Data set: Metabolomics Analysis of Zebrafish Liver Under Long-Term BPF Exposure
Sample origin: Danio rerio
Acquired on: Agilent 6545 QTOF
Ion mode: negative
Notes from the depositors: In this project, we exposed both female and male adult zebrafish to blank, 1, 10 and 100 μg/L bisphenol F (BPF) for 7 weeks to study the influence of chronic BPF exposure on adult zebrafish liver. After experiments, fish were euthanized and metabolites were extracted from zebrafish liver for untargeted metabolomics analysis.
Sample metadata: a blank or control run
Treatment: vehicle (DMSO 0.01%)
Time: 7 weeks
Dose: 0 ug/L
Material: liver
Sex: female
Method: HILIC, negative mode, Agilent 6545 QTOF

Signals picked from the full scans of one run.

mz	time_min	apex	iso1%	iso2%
315.0	7.57	1.2e3	-	-
135.0	7.57	9.6e2	-	-
252.9	7.58	7.7e2	-	-
115.0	7.62	3.4e3	-	-
196.0	7.62	1.5e3	-	-
133.0	7.63	6.4e4	3	7
84.0	7.65	6.1e3	-	-
153.0	7.65	3.0e3	-	-
207.0	7.65	2.9e3	-	-
79.0	7.65	2.6e3	-	-
140.0	7.65	1.6e3	-	-
174.9	7.65	1.4e3	-	-
254.9	7.65	8.3e2	-	-
97.0	7.67	9.8e3	-	-
194.9	7.68	1.1e3	-	-
259.0	7.77	2.9e3	-	-
565.0	7.87	1.3e4	13	4
161.0	7.87	7.8e2	-	-
289.0	7.88	1.0e3	-	-
665.2	7.90	1.9e4	21	5
169.0	7.95	7.1e3	-	-
362.1	8.02	8.5e2	-	-
506.0	8.05	5.2e3	12	-
173.0	8.07	4.4e3	9	9
259.0	8.15	5.1e3	-	-
97.0	8.15	1.2e3	-	-
173.0	8.17	1.4e3	-	-
744.1	8.18	7.9e2	-	-
101.0	8.22	3.2e3	-	-
97.0	8.22	2.7e3	-	-
371.5	8.22	1.2e3	-	-
182.9	8.27	8.8e2	-	-
117.0	8.33	5.8e4	1	5
161.0	8.33	1.9e4	3	6
73.0	8.33	1.7e4	-	-
198.9	8.33	9.3e3	-	-
154.9	8.33	6.0e3	-	-
236.9	8.33	4.7e3	-	-
298.9	8.33	1.6e3	-	-
336.8	8.33	1.6e3	-	-
200.9	8.33	1.3e3	-	-
238.9	8.33	9.6e2	-	-
156.9	8.35	1.1e3	-	-
75.0	8.37	1.1e3	-	-
220.9	8.42	1.4e3	-	-
138.9	8.43	3.7e3	-	-
182.9	8.43	3.5e3	-	-
204.9	8.47	1.9e3	-	-
145.0	8.48	3.4e3	-	-
188.9	8.48	1.5e3	-	-
101.0	8.50	2.3e4	1	-
123.0	8.50	6.6e3	-	-
167.0	8.50	3.9e3	-	-
611.1	8.65	1.3e3	24	-
145.1	8.83	1.4e3	-	-
579.0	8.88	2.0e3	19	-
173.1	8.92	2.3e3	-	-
194.9	8.98	1.0e3	-	-
133.0	9.20	8.9e2	-	-
320.1	9.22	6.8e3	11	-
302.1	9.22	2.1e3	-	-
104.0	9.30	2.8e3	-	-
112.9	9.52	1.3e3	-	-
310.9	9.90	7.5e2	-	-
174.0	10.23	1.2e3	-	-
173.0	10.43	1.3e4	-	-
232.9	10.45	2.6e3	-	-
255.2	11.25	1.5e3	-	-
97.0	11.39	7.7e2	-	-
154.9	11.80	2.1e3	-	-
97.0	12.59	7.6e2	-	-
91.0	13.99	1.3e3	-	-
175.0	14.07	1.8e3	-	-
232.9	15.99	1.9e3	-	-
337.9	16.01	1.8e3	-	-
249.0	16.02	4.3e4	-	-
966.0	16.07	5.6e3	17	-
119.0	16.71	1.5e4	-	-
119.0	17.08	1.3e4	-	-
119.0	17.38	1.3e4	-	-
119.0	17.46	1.2e4	-	-
119.0	18.18	1.2e4	-	-
119.0	18.38	1.2e4	-	-
119.0	18.73	1.2e4	-	-
119.0	19.11	1.2e4	-	-
119.0	19.18	1.2e4	-	-
119.0	19.43	1.2e4	-	-
119.0	19.81	1.2e4	-	-
119.0	20.35	1.1e4	-	-
119.0	20.46	1.2e4	-	-
119.0	20.68	1.1e4	-	-
119.0	20.88	1.1e4	-	-
119.0	21.25	1.2e4	-	-
119.0	21.63	1.1e4	-	-
119.0	22.13	1.1e4	-	-
119.0	22.46	1.1e4	-	-
119.0	22.80	1.1e4	-	-
119.0	22.90	1.1e4	-	-
119.0	23.15	1.1e4	-	-
119.0	23.53	1.1e4	-	-
